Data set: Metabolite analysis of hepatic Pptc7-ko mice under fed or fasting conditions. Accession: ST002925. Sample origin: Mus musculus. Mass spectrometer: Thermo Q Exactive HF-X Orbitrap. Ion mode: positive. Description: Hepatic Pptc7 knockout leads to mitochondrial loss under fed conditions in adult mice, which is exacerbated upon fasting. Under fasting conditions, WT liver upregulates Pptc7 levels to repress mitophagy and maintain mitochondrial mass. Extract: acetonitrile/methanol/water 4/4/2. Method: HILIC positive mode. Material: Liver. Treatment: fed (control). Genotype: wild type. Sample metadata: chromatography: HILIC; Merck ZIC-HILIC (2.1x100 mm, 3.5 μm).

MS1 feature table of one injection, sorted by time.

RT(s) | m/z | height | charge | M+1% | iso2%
596 | 176.1642 | 1.4e6 | - | - | -
596 | 111.0919 | 6.9e5 | - | - | -
596 | 460.2686 | 5.1e5 | - | - | -
596 | 129.1022 | 4.5e5 | - | - | -
596 | 311.0723 | 4.3e5 | - | - | -
596 | 473.2639 | 4.3e5 | - | - | -
596 | 244.2631 | 3.3e5 | 1 | 17 | -
596 | 159.0649 | 4.6e5 | - | - | -
598 | 269.0392 | 2.5e6 | 1 | 6 | -
598 | 359.1030 | 2.2e6 | 1 | 13 | 5
598 | 140.0106 | 9.1e5 | - | - | -
598 | 381.0849 | 7.8e5 | - | - | -
598 | 173.0207 | 7.3e5 | - | - | -
598 | 98.9845 | 5.3e5 | - | - | -
598 | 132.0767 | 1.6e6 | - | - | -
598 | 157.0970 | 1.6e6 | 1 | 9 | -
598 | 780.5505 | 1.4e6 | 1 | 47 | -
598 | 291.0211 | 1.0e6 | 1 | 7 | -
598 | 79.9902 | 8.2e5 | - | - | -
598 | 241.0291 | 6.7e5 | - | - | -
598 | 828.5501 | 6.5e5 | 1 | 51 | -
598 | 186.1122 | 6.0e5 | 1 | 15 | -
598 | 804.5502 | 5.7e5 | - | - | -
598 | 560.2623 | 4.9e5 | - | - | -
598 | 406.1313 | 3.7e5 | - | - | -
598 | 288.2527 | 3.2e5 | 1 | 20 | -
599 | 136.0616 | 3.4e6 | 1 | 6 | -
599 | 808.1454 | 2.5e6 | 1 | 33 | 9
599 | 148.0966 | 1.7e6 | 1 | 7 | -
599 | 189.1231 | 1.4e6 | 1 | 14 | -
599 | 315.1082 | 1.2e6 | 1 | 13 | -
599 | 274.2734 | 9.7e5 | - | - | -
599 | 588.1095 | 9.0e5 | 1 | 15 | -
599 | 830.1270 | 7.8e5 | 1 | 32 | -
599 | 211.1049 | 4.6e5 | - | - | -
599 | 285.0976 | 3.7e5 | - | - | -
599 | 364.1172 | 3.6e5 | - | - | -
599 | 824.1126 | 3.1e5 | 1 | 33 | -
599 | 145.0970 | 4.0e5 | - | - | -
600 | 70.0657 | 1.0e6 | 1 | 6 | -
600 | 100.0761 | 5.7e5 | - | - | -
601 | 118.1227 | 5.7e5 | - | - | -
602 | 390.0757 | 7.3e5 | - | - | -
602 | 768.5314 | 4.1e5 | 1 | 54 | -
602 | 248.1852 | 1.6e6 | 1 | 15 | -
602 | 305.0466 | 7.8e5 | - | - | -
602 | 288.2890 | 4.6e5 | - | - | -
603 | 169.9855 | 1.7e6 | - | - | -
603 | 273.1076 | 7.6e5 | - | - | -
603 | 164.0737 | 6.4e5 | - | - | -
603 | 780.5505 | 6.3e5 | 1 | 47 | -
603 | 147.0472 | 5.4e5 | - | - | -
603 | 804.5503 | 3.0e5 | - | - | -
603 | 246.0214 | 1.3e6 | - | - | -
603 | 138.0579 | 1.2e6 | - | - | -
603 | 190.1183 | 8.9e5 | - | - | -
603 | 97.0764 | 4.7e5 | - | - | -
604 | 127.0501 | 2.5e6 | - | - | -
604 | 157.0606 | 2.1e6 | 1 | 7 | -
605 | 144.0653 | 9.4e5 | - | - | -
605 | 147.0220 | 5.3e5 | - | - | -
605 | 126.1138 | 3.1e6 | - | - | -
605 | 212.0947 | 3.0e6 | - | - | -
605 | 302.0865 | 2.8e6 | 1 | 15 | -
605 | 134.0810 | 2.7e6 | - | - | -
605 | 234.0765 | 1.7e6 | - | - | -
605 | 125.9318 | 9.1e5 | - | - | -
605 | 330.0094 | 8.7e5 | - | - | -
605 | 413.9964 | 7.0e5 | - | - | -
605 | 354.0783 | 5.7e5 | - | - | -
605 | 273.0178 | 5.6e5 | - | - | -
605 | 395.0241 | 5.4e5 | - | - | -
605 | 167.1880 | 3.9e5 | - | - | -
605 | 585.5545 | 3.3e5 | - | - | -
606 | 189.0302 | 1.8e6 | - | - | -
606 | 117.0659 | 1.2e6 | - | - | -
606 | 648.0619 | 9.7e5 | 1 | 41 | -
606 | 163.9775 | 8.5e5 | - | - | -
606 | 525.0430 | 8.1e5 | - | - | -
606 | 270.0095 | 7.3e5 | - | - | -
606 | 149.9994 | 5.2e5 | - | - | -
606 | 168.0448 | 7.3e5 | - | - | -
606 | 130.0219 | 3.3e5 | - | - | -
607 | 775.0719 | 1.2e6 | 1 | 17 | -
607 | 697.1004 | 9.0e5 | - | - | -
607 | 699.5776 | 6.7e5 | 1 | 54 | -
607 | 400.0281 | 6.5e5 | - | - | -
607 | 524.0493 | 6.2e5 | - | - | -
607 | 876.6080 | 4.4e5 | - | - | -
607 | 824.5903 | 3.9e5 | 1 | 83 | -
607 | 110.0074 | 3.4e5 | - | - | -
608 | 518.0916 | 2.3e6 | - | - | -
608 | 814.5997 | 9.9e5 | - | - | -
608 | 630.0729 | 5.8e5 | - | - | -
608 | 80.9643 | 5.4e5 | - | - | -
608 | 252.0331 | 5.3e5 | - | - | -
608 | 520.0877 | 5.1e5 | - | - | -
608 | 947.1284 | 4.0e5 | - | - | -
608 | 888.0975 | 3.2e5 | - | - | -
608 | 127.0188 | 2.9e6 | - | - | -
608 | 149.0377 | 1.1e6 | - | - | -
608 | 126.3689 | 1.1e6 | - | - | -
608 | 125.6762 | 1.0e6 | - | - | -
608 | 463.9778 | 9.7e5 | - | - | -
608 | 393.0769 | 9.1e5 | - | - | -
608 | 813.6014 | 8.5e5 | - | - | -
608 | 168.0478 | 7.0e5 | - | - | -
608 | 938.6144 | 6.3e5 | 1 | 58 | -
608 | 479.9519 | 5.7e5 | - | - | -
608 | 191.1022 | 5.3e5 | - | - | -
608 | 822.1140 | 4.3e5 | - | - | -
608 | 230.0440 | 3.5e5 | - | - | -
609 | 688.5861 | 9.7e5 | 1 | 54 | -
609 | 758.5677 | 1.6e6 | 1 | 37 | -
609 | 788.1315 | 1.2e6 | - | - | -
609 | 806.5665 | 1.1e6 | - | - | -
609 | 275.0688 | 8.3e5 | - | - | -
609 | 782.5666 | 7.7e5 | - | - | -
609 | 808.5785 | 4.7e5 | - | - | -
609 | 130.0497 | 3.2e5 | - | - | -
609 | 781.5534 | 3.2e5 | - | - | -
610 | 204.8386 | 2.8e6 | - | - | -
610 | 203.4109 | 2.7e6 | - | - | -
610 | 663.1177 | 2.1e6 | - | - | -
610 | 538.1028 | 1.0e6 | - | - | -
610 | 935.1263 | 4.9e5 | - | - | -
610 | 332.3304 | 3.8e5 | - | - | -
610 | 310.1122 | 3.5e5 | - | - | -
610 | 372.0828 | 3.7e6 | 1 | 16 | -
610 | 226.1047 | 2.6e6 | - | - | -
610 | 413.0885 | 2.2e6 | - | - | -
610 | 290.0787 | 1.7e6 | - | - | -
610 | 560.0853 | 1.0e6 | - | - | -
610 | 388.0564 | 6.0e5 | - | - | -
610 | 100.1118 | 4.0e5 | - | - | -
610 | 146.0921 | 3.6e5 | - | - | -
611 | 126.0549 | 2.9e6 | - | - | -
611 | 295.1285 | 9.6e5 | - | - | -
611 | 282.0996 | 9.0e5 | - | - | -
611 | 266.0548 | 7.8e5 | - | - | -
611 | 722.1372 | 4.1e5 | - | - | -
611 | 192.0326 | 3.2e5 | - | - | -
611 | 185.9596 | 1.6e6 | - | - | -
611 | 79.9902 | 8.0e5 | - | - | -
611 | 332.9554 | 6.6e5 | - | - | -
611 | 171.9815 | 3.5e5 | - | - | -
612 | 290.0698 | 3.4e6 | - | - | -
612 | 596.0759 | 2.2e6 | 1 | 17 | -
612 | 252.0533 | 1.8e6 | - | - | -
612 | 367.1490 | 1.5e6 | 1 | 21 | -
612 | 861.1596 | 1.2e6 | 1 | 37 | -
612 | 366.1322 | 8.2e5 | - | - | -
612 | 204.2756 | 7.1e5 | - | - | -
612 | 203.9679 | 6.1e5 | - | - | -
613 | 575.1406 | 4.0e6 | 1 | 21 | 9
613 | 204.3120 | 2.7e6 | - | - | -
613 | 203.9316 | 2.3e6 | - | - | -
613 | 148.0966 | 2.2e6 | - | - | -
613 | 211.0121 | 2.1e6 | - | - | -
613 | 316.9819 | 1.9e6 | - | - | -
613 | 346.2217 | 1.3e6 | 1 | 18 | -
613 | 597.1232 | 8.3e5 | - | - | -
613 | 332.0377 | 8.2e5 | - | - | -
613 | 160.1079 | 6.7e5 | - | - | -
613 | 326.0301 | 5.9e5 | - | - | -
613 | 596.2155 | 5.1e5 | - | - | -
613 | 247.0933 | 4.6e5 | - | - | -
613 | 234.0426 | 4.4e5 | - | - | -
613 | 760.5807 | 3.9e5 | - | - | -
613 | 883.1412 | 3.8e5 | - | - | -
613 | 318.2997 | 3.6e5 | - | - | -
613 | 84.0812 | 3.5e5 | - | - | -
613 | 169.0358 | 3.2e5 | - | - | -
613 | 188.1026 | 3.2e6 | - | - | -
613 | 127.0501 | 2.4e6 | - | - | -
613 | 161.0918 | 1.5e6 | - | - | -
613 | 122.0713 | 5.1e5 | - | - | -
613 | 190.0143 | 4.4e5 | - | - | -
613 | 88.0220 | 3.7e5 | - | - | -
613 | 220.1177 | 3.1e5 | - | - | -
614 | 176.1280 | 3.2e5 | - | - | -
614 | 167.0734 | 1.6e6 | 1 | 10 | -
614 | 274.2735 | 1.0e6 | 1 | 20 | -
614 | 72.0813 | 7.9e5 | - | - | -
614 | 113.1075 | 5.1e5 | - | - | -
614 | 86.0604 | 4.9e5 | - | - | -
615 | 134.1174 | 3.9e6 | 1 | 8 | -
615 | 222.0545 | 2.2e6 | - | - | -
615 | 102.0916 | 1.4e6 | - | - | -
615 | 124.0869 | 1.3e6 | - | - | -
615 | 225.2069 | 9.6e5 | - | - | -
615 | 542.0676 | 8.1e5 | 1 | 16 | -
615 | 222.0045 | 6.7e5 | - | - | -
615 | 140.0016 | 6.2e5 | - | - | -
615 | 206.0771 | 5.3e5 | - | - | -
615 | 852.1786 | 4.6e5 | 1 | 34 | -
616 | 74.0970 | 3.3e6 | - | - | -
616 | 144.9819 | 2.0e6 | 1 | 4 | 44
616 | 104.9925 | 1.2e6 | - | - | -
616 | 86.0969 | 8.9e5 | - | - | -
616 | 146.0186 | 6.8e5 | - | - | -
616 | 139.0177 | 3.6e5 | - | - | -
616 | 100.0872 | 1.1e6 | - | - | -
616 | 69.0453 | 4.3e5 | - | - | -
617 | 196.0966 | 2.4e6 | 1 | 10 | -
617 | 86.0605 | 9.1e5 | - | - | -
617 | 115.1231 | 4.2e5 | - | - | -
618 | 105.0426 | 3.8e6 | - | - | -
618 | 88.0761 | 3.2e6 | 1 | 5 | -
618 | 165.0507 | 1.6e6 | - | - | -
618 | 211.0121 | 1.4e6 | - | - | -
618 | 185.9596 | 9.6e5 | - | - | -
618 | 372.0830 | 9.3e5 | - | - | -
618 | 316.9821 | 7.4e5 | - | - | -
618 | 178.1072 | 5.8e5 | - | - | -
618 | 116.1071 | 5.6e5 | - | - | -
618 | 120.0808 | 4.6e5 | - | - | -
618 | 244.2631 | 3.2e5 | - | - | -
618 | 358.0730 | 3.2e5 | - | - | -
618 | 245.1492 | 1.1e6 | 1 | 12 | -
618 | 147.0762 | 9.3e5 | - | - | -
618 | 230.2474 | 6.8e5 | - | - | -
618 | 708.5104 | 5.1e5 | - | - | -
618 | 97.0764 | 4.9e5 | - | - | -
618 | 460.2686 | 4.1e5 | 1 | 35 | -
618 | 114.0915 | 3.3e5 | - | - | -
619 | 247.1285 | 2.4e6 | - | - | -
619 | 688.1132 | 2.0e6 | 1 | 32 | 6
619 | 70.0657 | 1.6e6 | - | - | -
619 | 344.2062 | 7.7e5 | 1 | 22 | -
619 | 360.2008 | 5.6e5 | 1 | 31 | -
619 | 710.0949 | 4.0e5 | - | - | -
619 | 792.5316 | 3.3e5 | 1 | 42 | -
620 | 197.0894 | 1.4e6 | - | - | -
620 | 378.1501 | 1.3e6 | 1 | 14 | -
620 | 161.0918 | 9.3e5 | - | - | -
620 | 400.1321 | 9.3e5 | 1 | 14 | -
620 | 664.1156 | 6.9e5 | 1 | 39 | -
620 | 649.1042 | 3.9e5 | - | - | -
620 | 382.1702 | 3.0e5 | - | - | -
620 | 74.0606 | 2.9e6 | 1 | 4 | -
620 | 838.1634 | 1.8e6 | 1 | 25 | 10
620 | 359.2029 | 6.6e5 | - | - | -
620 | 187.0711 | 3.0e5 | - | - | -
621 | 164.0292 | 3.2e5 | - | - | -
621 | 84.0448 | 3.1e5 | - | - | -
621 | 246.1445 | 4.9e5 | - | - | -
621 | 245.0740 | 3.8e5 | - | - | -
621 | 224.1277 | 3.6e5 | - | - | -
622 | 157.0606 | 2.1e6 | - | - | -
622 | 257.1239 | 1.5e6 | 1 | 11 | -
622 | 685.4346 | 4.8e5 | - | - | -
622 | 215.0693 | 4.4e5 | - | - | -
622 | 189.1595 | 3.7e5 | - | - | -
622 | 134.0187 | 1.2e6 | - | - | -
622 | 120.0476 | 8.6e5 | - | - | -
623 | 234.0767 | 4.0e5 | - | - | -
624 | 663.4526 | 3.5e6 | 1 | 44 | 13
624 | 123.0553 | 3.2e6 | 1 | 7 | -
624 | 255.0971 | 2.6e6 | 1 | 11 | -
624 | 138.0579 | 2.5e6 | 1 | 4 | -
624 | 752.5003 | 2.2e6 | 1 | 51 | 13
624 | 721.5057 | 1.5e6 | - | - | -
624 | 365.1049 | 1.2e6 | 1 | 15 | -
624 | 342.1906 | 7.7e5 | 1 | 19 | -
624 | 246.0791 | 7.6e5 | - | - | -
624 | 473.2641 | 6.8e5 | 1 | 28 | -
624 | 170.0921 | 5.7e5 | - | - | -
624 | 377.1218 | 5.5e5 | - | - | -
624 | 312.1047 | 5.0e5 | - | - | -
624 | 332.0381 | 4.2e5 | - | - | -
624 | 415.2106 | 4.0e5 | 1 | 22 | -
624 | 504.2582 | 3.8e5 | 1 | 24 | -
624 | 156.0766 | 3.2e5 | - | - | -
624 | 258.0757 | 3.1e5 | - | - | -
624 | 190.1183 | 3.7e6 | 1 | 8 | 6
624 | 276.1259 | 2.6e6 | 1 | 13 | 5
624 | 367.1429 | 2.4e6 | 1 | 19 | 6
624 | 415.0943 | 3.4e5 | - | - | -
625 | 217.1179 | 8.1e5 | - | - | -
625 | 362.1374 | 3.3e5 | - | - | -
625 | 228.0684 | 3.1e5 | - | - | -
625 | 349.1169 | 2.4e6 | 1 | 13 | -
625 | 348.0698 | 7.4e5 | - | - | -
625 | 722.5089 | 7.0e5 | 1 | 32 | -
625 | 157.1697 | 3.6e5 | - | - | -
625 | 144.1128 | 3.0e5 | - | - | -
626 | 310.0561 | 2.5e6 | 1 | 8 | -
626 | 290.0864 | 1.7e6 | - | - | -
626 | 348.0892 | 9.1e5 | - | - | -
626 | 323.1096 | 4.9e5 | - | - | -
626 | 252.0531 | 3.8e5 | - | - | -
627 | 69.0453 | 4.5e5 | - | - | -
627 | 824.1467 | 3.4e5 | - | - | -
627 | 326.1075 | 1.9e6 | 1 | 15 | -
627 | 131.7042 | 6.7e5 | - | - | -
627 | 308.0979 | 6.3e5 | - | - | -
628 | 344.0878 | 9.5e5 | - | - | -
628 | 115.0504 | 3.6e5 | - | - | -
629 | 136.0480 | 2.3e6 | - | - | -
629 | 100.0872 | 1.5e6 | - | - | -
629 | 794.5220 | 7.3e5 | 1 | 58 | 26
629 | 170.0322 | 7.2e5 | - | - | -
629 | 780.5505 | 5.7e5 | 1 | 44 | -
629 | 210.0538 | 6.7e5 | 1 | 16 | -
629 | 309.1287 | 5.5e5 | - | - | -
629 | 146.0186 | 5.4e5 | - | - | -
629 | 222.0046 | 4.8e5 | - | - | -
629 | 680.4790 | 4.5e5 | - | - | -
629 | 176.0406 | 3.4e5 | - | - | -
629 | 72.0560 | 3.1e5 | - | - | -
630 | 132.4491 | 8.4e5 | - | - | -
630 | 131.7058 | 8.3e5 | - | - | -
630 | 330.1904 | 4.0e5 | - | - | -
630 | 267.1367 | 3.1e5 | - | - | -
630 | 365.1128 | 3.9e5 | - | - | -
630 | 109.0762 | 3.2e5 | - | - | -
631 | 204.1591 | 8.2e5 | - | - | -
631 | 278.1414 | 3.7e5 | - | - | -
631 | 194.1384 | 3.1e5 | - | - | -
632 | 384.0886 | 2.7e6 | 1 | 14 | 10
632 | 126.1026 | 8.6e5 | - | - | -
632 | 380.1115 | 4.9e5 | - | - | -
632 | 217.1180 | 1.8e6 | 1 | 11 | -
632 | 176.1279 | 1.2e6 | - | - | -
632 | 708.5107 | 8.7e5 | - | - | -
632 | 406.0706 | 5.1e5 | - | - | -
632 | 288.2024 | 5.0e5 | - | - | -
632 | 239.0335 | 4.2e5 | - | - | -
633 | 88.0761 | 3.7e6 | - | - | -
633 | 123.0553 | 1.5e6 | - | - | -
633 | 148.0965 | 1.1e6 | - | - | -
633 | 118.1228 | 6.6e5 | - | - | -
633 | 162.9975 | 4.5e5 | - | - | -
633 | 100.0872 | 1.8e6 | 1 | 7 | -
633 | 138.0579 | 1.5e6 | - | - | -
633 | 162.1122 | 1.2e6 | 1 | 9 | -
633 | 120.0476 | 6.3e5 | - | - | -
633 | 191.1023 | 4.7e5 | - | - | -
633 | 212.0526 | 4.6e5 | - | - | -
634 | 174.1122 | 9.2e5 | 1 | 9 | -
635 | 228.0975 | 2.0e6 | 1 | 12 | -
635 | 198.0692 | 1.2e6 | - | - | -
635 | 199.1009 | 1.2e6 | - | - | -
635 | 215.0958 | 8.1e5 | - | - | -
635 | 168.1128 | 5.6e5 | - | - | -
635 | 199.1186 | 3.5e5 | - | - | -
635 | 182.0745 | 3.2e5 | - | - | -
635 | 184.0900 | 3.5e6 | 1 | 9 | -
635 | 479.1498 | 3.4e6 | 1 | 22 | -
635 | 246.0904 | 2.4e6 | - | - | -
635 | 411.1623 | 2.2e6 | 1 | 19 | 10
635 | 231.0927 | 2.0e6 | - | - | -
635 | 283.0829 | 1.3e6 | - | - | -
635 | 228.0799 | 1.2e6 | - | - | -
635 | 229.1292 | 1.2e6 | - | - | -
635 | 497.1396 | 1.0e6 | 1 | 23 | -
635 | 259.0854 | 9.6e5 | - | - | -
635 | 243.0906 | 8.4e5 | - | - | -
635 | 517.1890 | 7.3e5 | - | - | -
635 | 710.2536 | 5.6e5 | - | - | -
635 | 174.0306 | 5.4e5 | - | - | -
635 | 201.1167 | 5.3e5 | - | - | -
635 | 220.1052 | 5.1e5 | - | - | -
635 | 832.1134 | 5.0e5 | - | - | -
635 | 208.0874 | 4.7e5 | - | - | -
635 | 271.1395 | 4.3e5 | - | - | -
635 | 475.1787 | 4.2e5 | - | - | -
635 | 309.0686 | 4.1e5 | - | - | -
635 | 212.1026 | 4.1e5 | - | - | -
635 | 253.0748 | 4.0e5 | - | - | -
635 | 297.1438 | 3.8e5 | - | - | -
635 | 157.0969 | 3.6e5 | - | - | -
635 | 104.0821 | 3.5e5 | - | - | -
635 | 337.0887 | 3.5e5 | - | - | -
635 | 178.0407 | 3.4e5 | - | - | -
636 | 381.1365 | 1.5e6 | - | - | -
636 | 233.1126 | 1.4e6 | 1 | 16 | -
636 | 227.1135 | 8.4e5 | - | - | -
636 | 206.0848 | 7.6e5 | - | - | -
636 | 541.2050 | 7.2e5 | - | - | -
636 | 688.2723 | 6.3e5 | - | - | -
636 | 310.1146 | 5.9e5 | - | - | -
636 | 398.0943 | 5.9e5 | - | - | -
636 | 473.1631 | 5.4e5 | - | - | -
636 | 361.1645 | 5.3e5 | - | - | -
636 | 686.2556 | 5.0e5 | - | - | -
636 | 102.0665 | 4.8e5 | - | - | -
636 | 320.0904 | 4.5e5 | - | - | -
636 | 413.1781 | 3.9e5 | - | - | -
636 | 262.1110 | 3.8e5 | - | - | -
636 | 143.0271 | 3.3e5 | - | - | -
636 | 360.2009 | 3.3e5 | - | - | -
636 | 490.1893 | 3.2e5 | - | - | -
636 | 426.1733 | 3.2e5 | - | - | -
636 | 539.2560 | 3.0e5 | - | - | -
636 | 420.1063 | 3.0e5 | - | - | -
636 | 347.1489 | 2.1e6 | - | - | -
636 | 379.1209 | 1.9e6 | 1 | 13 | -
636 | 124.0869 | 1.3e6 | - | - | -
